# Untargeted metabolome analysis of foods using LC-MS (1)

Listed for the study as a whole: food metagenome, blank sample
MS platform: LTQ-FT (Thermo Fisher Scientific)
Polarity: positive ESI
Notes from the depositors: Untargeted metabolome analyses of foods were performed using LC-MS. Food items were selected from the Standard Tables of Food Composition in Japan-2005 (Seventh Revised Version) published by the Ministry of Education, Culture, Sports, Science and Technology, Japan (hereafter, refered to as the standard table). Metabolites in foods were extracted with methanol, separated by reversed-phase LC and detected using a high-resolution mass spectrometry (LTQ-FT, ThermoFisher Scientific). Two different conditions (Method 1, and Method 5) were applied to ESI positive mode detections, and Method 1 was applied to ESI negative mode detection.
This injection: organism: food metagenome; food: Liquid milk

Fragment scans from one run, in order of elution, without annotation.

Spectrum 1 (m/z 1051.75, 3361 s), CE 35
614.6647 15
984.7725 22
1032.9265 100

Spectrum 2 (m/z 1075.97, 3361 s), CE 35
441.3098 9
684.5520 15
741.2717 4
806.8591 7
824.8887 20
935.3964 24
970.3516 21
1035.0895 100
1054.7986 81

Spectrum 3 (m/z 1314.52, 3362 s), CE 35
502.5833 82
1041.3451 100
1141.4797 90

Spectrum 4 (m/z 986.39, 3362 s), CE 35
601.0245 16
725.5034 25
742.2929 26
754.6779 40
855.9003 20
927.9956 17
938.5801 35
946.0527 28
953.3091 43
960.0691 29
964.9595 100
966.3706 35
968.1814 33
970.1860 77

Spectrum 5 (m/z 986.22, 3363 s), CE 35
328.3793 35
683.1696 32
754.7202 64
786.8262 38
793.1234 38
863.9412 100
864.6218 16
867.9362 39
929.3583 38
966.2991 18
967.3680 25
968.9438 34
969.6427 67
971.1107 17

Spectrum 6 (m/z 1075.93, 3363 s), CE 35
436.3359 12
682.8015 75
725.0629 30
983.3579 15
1056.4490 100

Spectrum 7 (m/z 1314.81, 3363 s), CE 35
526.4781 23
645.3781 14
748.4205 15
898.8798 15
899.5021 19
1083.1466 39
1094.7908 14
1118.5798 28
1138.0507 44
1152.7032 20
1157.7418 21
1238.5431 20
1262.3115 63
1280.0817 100

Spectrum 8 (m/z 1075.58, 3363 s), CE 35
851.5972 100

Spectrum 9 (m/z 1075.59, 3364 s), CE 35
750.6785 100
990.3995 70

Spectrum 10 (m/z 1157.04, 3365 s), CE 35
441.3401 14
669.3528 14
673.2590 19
921.6586 21
981.9968 27
989.0676 24
1018.6812 19
1021.8494 7
1034.3237 12
1040.9213 9
1095.0603 32
1108.2117 27
1109.1118 16
1139.6659 100

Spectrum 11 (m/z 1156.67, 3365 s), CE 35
458.8669 16
628.4767 55
695.5232 13
839.7191 24
881.7058 65
899.6746 14
922.2373 31
1019.4861 20
1021.9160 68
1027.1022 7
1095.1134 13
1095.9657 6
1132.3397 100

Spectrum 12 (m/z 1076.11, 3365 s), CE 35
549.3901 14
754.5351 14
791.9009 8
792.8557 7
864.9203 9
918.8066 17
941.6609 12
945.1237 8
995.8994 8
1034.3088 26
1048.3875 11
1049.5251 66
1054.8358 100
1056.9139 11

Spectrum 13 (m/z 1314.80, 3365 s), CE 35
537.8669 32
744.0299 26
814.0544 18
931.5981 13
1151.7812 12
1153.1288 21
1159.0011 11
1201.2688 38
1257.0646 100
1297.2168 22

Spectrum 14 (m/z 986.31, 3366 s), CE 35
653.3349 54
725.1422 29
732.4944 36
803.6844 41
874.1093 31
897.4480 35
918.6157 34
937.4697 48
941.2476 32
963.0851 82
965.2664 73
966.3073 100
967.0129 54
969.1324 43

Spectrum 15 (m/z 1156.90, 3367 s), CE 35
666.4456 26
690.6494 6
990.3354 21
1034.5198 11
1047.9214 14
1061.3320 100
1134.8169 9
1154.1584 5

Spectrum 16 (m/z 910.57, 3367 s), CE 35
726.0215 44
759.7264 59
772.0858 72
798.6716 33
844.3757 31
855.6614 56
867.7238 53
872.9659 30
889.6500 86
891.8973 100
894.2112 76
897.5698 20
899.0878 71
900.5329 23

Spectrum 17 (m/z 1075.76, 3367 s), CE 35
348.6921 9
870.3303 15
921.5061 14
978.7012 52
1011.0559 39
1030.5413 100

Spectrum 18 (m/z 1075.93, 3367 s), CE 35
444.8029 14
730.7829 20
732.2062 15
883.1495 58
936.0131 18
962.5508 44
963.7089 43
969.1484 100
979.5002 15
1037.9249 62
1038.7891 35
1040.6434 67
1041.3789 15
1055.5359 24

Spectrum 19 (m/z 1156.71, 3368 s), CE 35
1124.4060 100

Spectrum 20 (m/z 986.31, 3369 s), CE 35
336.7861 9
547.9623 11
591.4365 6
647.3779 25
787.3799 17
811.1290 79
887.5762 5
898.7393 25
917.2118 10
931.7295 30
937.7955 100

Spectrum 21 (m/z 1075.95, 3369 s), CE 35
516.5675 7
526.5370 4
539.3965 4
632.7991 10
640.5203 5
730.8506 12
754.2313 27
848.2048 6
862.9840 41
900.2506 28
967.6443 7
995.8813 36
1051.8999 45
1055.0155 100

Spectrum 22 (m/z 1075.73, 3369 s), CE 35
788.2701 100
927.0763 75
1016.1880 7
1016.8677 30
1026.0837 47
1031.3835 34
1059.6936 6

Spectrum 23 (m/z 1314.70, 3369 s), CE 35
742.4730 5
887.4371 7
1034.3307 5
1069.5085 10
1077.9419 9
1094.7836 4
1151.6404 12
1152.7592 11
1167.6362 5
1253.4138 13
1279.8003 51
1286.6399 30
1296.1072 100
1297.4237 10

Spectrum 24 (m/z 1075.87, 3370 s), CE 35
485.4663 78
742.4695 100
1048.4417 40

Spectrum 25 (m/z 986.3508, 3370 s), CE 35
495.3154 7
643.2072 18
719.2516 9
722.3602 13
730.9625 8
855.9473 36
882.1188 44
915.2755 10
938.1486 28
940.8678 21
947.2390 34
963.0131 32
967.4103 6
969.8296 100

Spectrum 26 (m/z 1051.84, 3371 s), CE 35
524.4099 10
526.6626 6
619.2137 11
636.4702 27
741.3015 6
900.9786 56
904.4675 5
948.7794 3
967.7344 6
997.5033 14
1008.5627 5
1034.0339 9
1035.6350 100

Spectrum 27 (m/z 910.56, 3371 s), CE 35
441.4172 7
514.1642 13
589.7953 43
670.4399 13
786.0829 26
846.9373 32
847.7409 30
866.6270 5
872.5168 14
874.7227 96
887.9080 100
889.9808 8
892.2191 7

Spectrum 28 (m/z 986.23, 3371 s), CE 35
670.3169 30
682.1488 25
742.7061 41
801.5728 21
865.2668 64
870.5526 55
899.3798 24
957.2855 29
960.0098 21
965.7910 81
966.7664 100
969.2300 59
970.3125 29
971.2576 82

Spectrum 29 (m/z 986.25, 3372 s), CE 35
647.5350 41
714.9431 24
786.4432 46
830.2797 56
863.7759 27
868.0094 35
895.6692 38
897.3599 24
929.6555 45
937.4701 58
939.8326 100
942.4521 47
959.3091 71
963.6166 26

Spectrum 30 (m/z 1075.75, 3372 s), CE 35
423.2668 11
496.3335 5
792.6935 100
899.6335 11
958.5366 23
977.5585 6
1032.5200 57
1067.3978 9
